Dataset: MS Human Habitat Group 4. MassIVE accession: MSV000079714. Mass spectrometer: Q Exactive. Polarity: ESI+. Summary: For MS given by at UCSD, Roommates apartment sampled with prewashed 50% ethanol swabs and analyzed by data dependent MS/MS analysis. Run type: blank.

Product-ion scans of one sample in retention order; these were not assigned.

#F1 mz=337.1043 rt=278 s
>50% at m/z 337.104.
4-15% at m/z 149.072, 296.153.
<4% at m/z 100.920, 128.942, 184.040, 294.836.

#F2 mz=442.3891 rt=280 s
>50% at m/z 309.278.
15-50% at m/z 310.282, 324.332, 442.387.
4-15% at m/z 83.087.
<4% at m/z 88.041, 95.086, 147.896, 323.297.

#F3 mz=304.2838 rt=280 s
>50% at m/z 122.083.
15-50% at m/z 90.978, 287.204.
4-15% at m/z 85.102, 95.087, 113.060, 118.088, 135.118, 249.186, 256.267.
<4% at m/z 85.066, 86.061, 91.055, 123.119, 139.056, 200.223.

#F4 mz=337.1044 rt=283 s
>50% at m/z 337.104.
4-15% at m/z 149.072, 296.155.
<4% at m/z 255.828.

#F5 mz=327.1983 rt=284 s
>50% at m/z 89.060, 98.986, 133.088, 327.194.
15-50% at m/z 268.268.
4-15% at m/z 83.087, 111.082, 141.867, 145.104, 156.112, 174.993, 175.099, 283.178.

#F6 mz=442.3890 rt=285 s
>50% at m/z 309.278.
15-50% at m/z 310.281, 324.325, 442.389.
4-15% at m/z 83.086, 95.087, 97.102, 323.300.
<4% at m/z 81.071, 90.978, 99.045, 132.830, 137.012, 311.291, 382.432, 435.809.

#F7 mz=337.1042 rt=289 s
>50% at m/z 337.104.
4-15% at m/z 149.073, 296.154.
<4% at m/z 80.949, 272.099.

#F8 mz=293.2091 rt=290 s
>50% at m/z 90.977, 293.213.
15-50% at m/z 85.030, 158.964, 272.099.
4-15% at m/z 91.056, 95.087, 147.118, 175.114, 221.120, 249.082, 275.202.
<4% at m/z 80.992, 81.071, 84.900, 85.025, 107.087, 209.119, 210.871, 213.115, 254.086.

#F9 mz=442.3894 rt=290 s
>50% at m/z 309.278.
15-50% at m/z 310.281, 324.326, 442.389.
4-15% at m/z 81.071, 95.087, 97.102, 323.297.
<4% at m/z 83.087, 111.118, 121.102, 140.070, 325.334.

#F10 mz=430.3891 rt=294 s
>50% at m/z 311.294.
15-50% at m/z 312.297, 430.388.
<4% at m/z 297.279, 313.300.

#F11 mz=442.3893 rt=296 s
>50% at m/z 309.278.
15-50% at m/z 310.282, 324.326, 442.389.
4-15% at m/z 81.071, 83.086, 95.086, 97.103, 309.244, 323.299.
<4% at m/z 109.102, 121.102, 140.069, 325.331.

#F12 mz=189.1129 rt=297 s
>50% at m/z 107.062, 148.087, 189.116.
15-50% at m/z 105.964, 139.984, 149.023, 167.979.
4-15% at m/z 116.967, 121.975, 166.983, 167.058, 167.964.
<4% at m/z 94.978, 108.065, 121.103, 149.954.

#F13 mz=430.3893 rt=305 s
>50% at m/z 311.294.
15-50% at m/z 312.297, 430.388.
<4% at m/z 313.300.

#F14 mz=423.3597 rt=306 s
>50% at m/z 320.294, 322.310.
15-50% at m/z 321.298.
<4% at m/z 81.071, 90.978.

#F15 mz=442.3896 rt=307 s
>50% at m/z 309.278.
15-50% at m/z 310.281, 324.326, 442.389.
4-15% at m/z 81.071, 83.087, 95.087, 99.045, 323.294, 325.334.
<4% at m/z 89.061, 97.066, 97.102, 109.102, 121.102, 135.118, 311.297.

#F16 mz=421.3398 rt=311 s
>50% at m/z 421.339.
15-50% at m/z 126.053, 318.276, 320.296, 363.334.
4-15% at m/z 98.985, 143.012, 296.300, 319.285, 364.343.
<4% at m/z 80.949, 85.102, 90.978, 98.951, 155.012, 183.044, 283.172, 297.302, 338.880.

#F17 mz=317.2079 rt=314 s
>50% at m/z 317.208.
4-15% at m/z 271.172, 271.209, 273.187, 301.220.
<4% at m/z 81.071, 83.087, 84.999, 85.102, 88.077, 90.978, 95.087, 106.087, 109.102, 113.060, 116.072, 121.103, 149.097, 175.112, 183.120, 189.129, 241.164, 259.171, 260.127, 299.170, 299.204, 300.206, 301.186.

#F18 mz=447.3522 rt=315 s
>50% at m/z 447.356.
15-50% at m/z 126.054, 322.310, 344.292, 389.349, 390.353.
4-15% at m/z 345.301.
<4% at m/z 85.102, 89.061, 104.877, 108.979, 164.947, 225.045.

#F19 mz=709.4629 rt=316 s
>50% at m/z 89.060, 133.086.
15-50% at m/z 87.045, 177.112, 309.278, 311.294, 709.461.
4-15% at m/z 83.087, 95.087, 97.102, 102.069, 117.093, 124.082, 184.074, 323.092, 357.260, 401.294, 445.321.
<4% at m/z 80.056, 101.061, 131.072, 188.106, 221.140, 310.287, 312.301, 339.330, 367.116, 447.351.

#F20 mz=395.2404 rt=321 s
>50% at m/z 395.239.
15-50% at m/z 349.234.
4-15% at m/z 303.230, 304.238, 322.315, 324.325, 335.172, 350.237, 355.189, 379.312.
<4% at m/z 81.071, 89.061, 95.087, 133.087, 206.120, 323.319, 329.210, 336.176, 349.194, 351.246, 353.182.

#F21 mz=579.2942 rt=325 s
>50% at m/z 301.140.
15-50% at m/z 89.060, 133.086, 302.144.
4-15% at m/z 87.045, 177.115.
<4% at m/z 80.056, 85.103, 102.069, 124.082, 301.092, 303.149.

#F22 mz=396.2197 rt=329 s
>50% at m/z 337.182, 355.192.
15-50% at m/z 335.166, 338.185, 356.196.
4-15% at m/z 121.065, 309.151, 324.325, 327.162, 333.156, 336.176, 353.176, 373.199.
<4% at m/z 89.061, 189.006, 199.029, 201.045, 243.071, 257.087, 271.153, 307.136, 310.160, 337.125, 339.186, 354.189, 357.205, 375.191, 378.208.

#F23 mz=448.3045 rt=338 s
>50% at m/z 201.127, 319.153, 375.216.
15-50% at m/z 145.065, 202.131, 257.190, 273.148, 301.143, 376.219.
4-15% at m/z 146.070, 203.146, 283.133, 302.151, 320.157, 329.211, 357.213.
<4% at m/z 127.077, 145.088, 274.156, 319.119, 330.219, 339.198, 375.170.

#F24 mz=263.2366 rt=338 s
>50% at m/z 81.070, 83.086, 95.086, 97.102, 109.101, 121.101, 135.117, 247.242.
15-50% at m/z 85.102, 93.070, 107.086, 111.117, 123.118, 137.134, 138.129, 149.134, 152.143, 163.150, 165.166, 166.159, 177.166, 180.175, 194.190, 208.209, 245.226.
4-15% at m/z 119.087, 133.103, 151.150.

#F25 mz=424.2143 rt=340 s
>50% at m/z 337.182, 355.193.
15-50% at m/z 335.166, 338.185, 356.196.
4-15% at m/z 322.310, 333.151, 336.168, 339.185, 353.176, 378.208.
<4% at m/z 85.102, 89.060, 98.985, 143.010, 189.006, 243.067, 257.082, 357.195.

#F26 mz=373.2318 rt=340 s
>50% at m/z 90.977, 327.227.
15-50% at m/z 328.230, 373.232.
4-15% at m/z 327.191, 329.248.
<4% at m/z 95.086, 327.173.

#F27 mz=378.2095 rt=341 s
>50% at m/z 337.182, 355.192.
15-50% at m/z 89.060, 98.986, 250.086, 335.166, 338.185, 356.195.
4-15% at m/z 85.102, 129.072, 133.088, 156.140, 232.075, 255.235, 332.297, 333.156, 336.176, 353.183.
<4% at m/z 81.071, 109.102, 149.024, 151.097, 189.008, 195.125, 259.173, 331.140, 331.263, 338.346.

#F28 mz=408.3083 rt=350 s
>50% at m/z 81.019, 250.177.
15-50% at m/z 89.060, 94.027, 133.086, 150.089, 156.138, 164.104, 178.120, 195.122, 221.175, 251.181, 266.173, 391.342.
4-15% at m/z 83.087, 85.103, 97.103, 108.042, 122.059, 136.073, 143.083, 151.098, 192.136, 206.152, 222.183, 236.162, 248.163, 361.326.

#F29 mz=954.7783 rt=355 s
>50% at m/z 145.122.
4-15% at m/z 87.045, 89.060, 133.087, 146.128, 309.278, 447.355.
<4% at m/z 117.092, 283.269.

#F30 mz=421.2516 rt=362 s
>50% at m/z 357.208.
15-50% at m/z 335.166, 337.182, 339.198, 355.192, 358.211, 359.209, 375.218.
4-15% at m/z 85.103, 89.060, 116.973, 143.010, 156.140, 173.013, 174.990, 177.008, 189.005, 195.126, 336.175, 338.186, 340.206, 341.198, 353.178, 356.202, 376.222, 377.219, 393.237, 395.238.

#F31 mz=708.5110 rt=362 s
>50% at m/z 439.203, 495.265, 607.391.
15-50% at m/z 383.140, 440.206, 496.269, 551.328, 552.332, 608.394, 663.452, 664.456.
4-15% at m/z 89.061, 133.087, 327.078, 357.260, 384.143, 497.271, 665.463.
<4% at m/z 309.283, 401.292, 439.149, 553.344, 609.406.

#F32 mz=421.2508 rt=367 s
>50% at m/z 357.208.
15-50% at m/z 335.165, 337.182, 339.198, 355.192, 358.211, 359.208, 375.218.
4-15% at m/z 89.061, 147.119, 173.013, 174.990, 177.006, 189.006, 203.024, 336.177, 338.186, 340.208, 341.203, 353.177, 356.203, 357.165, 376.229, 377.220, 380.230.
<4% at m/z 143.012, 187.029, 191.023.

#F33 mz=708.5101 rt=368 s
>50% at m/z 439.202, 495.265.
15-50% at m/z 383.140, 440.206, 496.268, 551.327, 552.331, 607.390, 608.393, 663.452, 664.456.
4-15% at m/z 327.077, 384.143, 497.271, 553.333, 609.396, 665.458.
<4% at m/z 328.080, 441.210.

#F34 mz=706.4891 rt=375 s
>50% at m/z 495.265, 551.329, 607.391.
15-50% at m/z 89.061, 133.087, 309.284, 383.139, 439.203, 496.268, 663.452.
4-15% at m/z 85.077, 85.102, 87.045, 117.092, 177.114, 327.083, 440.209, 552.340, 608.404, 664.471, 706.485.
<4% at m/z 110.072, 115.077, 258.875, 291.236, 375.823, 397.470, 443.110.

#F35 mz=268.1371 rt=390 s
>50% at m/z 98.985, 195.126.
15-50% at m/z 81.071, 89.061, 95.087, 109.102, 133.087, 199.113, 223.121, 268.135.
4-15% at m/z 97.102, 110.072, 111.082, 112.088, 122.073, 147.068, 149.084, 159.068, 173.084, 173.135, 185.084, 186.079, 205.110, 225.130, 227.105, 229.120, 233.229, 251.203.

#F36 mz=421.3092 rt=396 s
>50% at m/z 421.309.
15-50% at m/z 365.247.
4-15% at m/z 309.184, 366.250.
<4% at m/z 85.102, 89.061, 95.087, 98.985, 195.124, 310.192, 357.214.

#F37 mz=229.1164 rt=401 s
>50% at m/z 147.068, 188.108.
15-50% at m/z 106.040, 110.073, 147.080, 148.089, 149.084, 187.098, 188.094, 189.114.
4-15% at m/z 81.046, 81.071, 83.087, 95.062, 95.087, 109.103, 120.057, 122.073, 130.968, 134.073, 146.073, 148.075, 161.084, 163.100, 173.084, 175.151, 190.111, 202.112.

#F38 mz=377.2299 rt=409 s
>50% at m/z 156.138.
15-50% at m/z 100.077.
4-15% at m/z 85.077, 89.061, 95.087, 98.985, 157.143.
<4% at m/z 78.114, 85.102, 89.056, 109.102, 110.072, 112.088, 121.102, 133.970, 151.099, 321.197.

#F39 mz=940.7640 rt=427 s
>50% at m/z 255.231, 269.247.
15-50% at m/z 89.060, 256.234.
4-15% at m/z 85.102, 133.087, 270.255, 283.267.
<4% at m/z 81.071, 85.019, 90.915, 117.092, 314.884, 373.224, 451.116, 533.957, 918.220.

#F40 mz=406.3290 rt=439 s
>50% at m/z 360.323.
15-50% at m/z 89.061, 361.332.
4-15% at m/z 110.073, 112.088, 150.089, 209.793, 305.799.

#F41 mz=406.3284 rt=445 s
>50% at m/z 360.323, 406.329.
15-50% at m/z 89.061, 250.181, 361.333.
4-15% at m/z 81.020, 85.030, 85.077, 129.021, 151.099, 221.178.
<4% at m/z 119.033.

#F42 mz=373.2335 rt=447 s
>50% at m/z 90.977, 327.227.
15-50% at m/z 328.230, 373.237.
4-15% at m/z 85.077, 87.093, 305.998, 329.251.
<4% at m/z 229.125.

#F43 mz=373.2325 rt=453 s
>50% at m/z 90.978, 327.226.
15-50% at m/z 328.231.
4-15% at m/z 85.077, 327.192.
<4% at m/z 298.203.

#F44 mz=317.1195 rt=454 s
>50% at m/z 317.120.
15-50% at m/z 80.948.
4-15% at m/z 82.946, 90.978, 112.088.
<4% at m/z 83.007, 95.062, 110.072, 113.061, 138.104, 145.168, 181.951.

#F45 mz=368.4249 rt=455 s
>50% at m/z 368.424.
4-15% at m/z 85.076.
<4% at m/z 80.949, 90.978, 107.968, 110.072, 116.129, 123.118, 158.965, 231.002, 324.330, 327.236, 346.885.

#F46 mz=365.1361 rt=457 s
>50% at m/z 365.135.
4-15% at m/z 90.978, 110.072, 112.088, 149.083, 184.890, 303.234, 319.232, 325.182.
<4% at m/z 109.077, 118.850, 118.902, 245.977, 334.753.

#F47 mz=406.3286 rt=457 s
>50% at m/z 360.323, 406.328.
15-50% at m/z 250.180, 361.334.
4-15% at m/z 80.949, 81.020, 89.061, 110.072, 135.004, 203.068, 313.198, 318.391, 338.136.

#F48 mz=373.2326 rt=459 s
>50% at m/z 90.977, 327.226.
15-50% at m/z 328.230.
<4% at m/z 85.077, 255.233, 308.347, 327.903.

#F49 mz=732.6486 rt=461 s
>50% at m/z 732.648.
<4% at m/z 89.061, 90.978, 96.090, 117.092, 232.257, 421.419, 476.777, 611.396.

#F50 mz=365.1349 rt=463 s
>50% at m/z 365.135.
4-15% at m/z 90.978, 111.093, 112.088, 184.890, 243.859, 269.157, 303.236, 325.181.
<4% at m/z 121.104.

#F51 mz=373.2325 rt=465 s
>50% at m/z 90.977, 327.226.
15-50% at m/z 80.948, 255.232, 328.229, 373.233.
4-15% at m/z 158.965.
<4% at m/z 91.981, 99.059, 170.965, 185.118, 272.223.
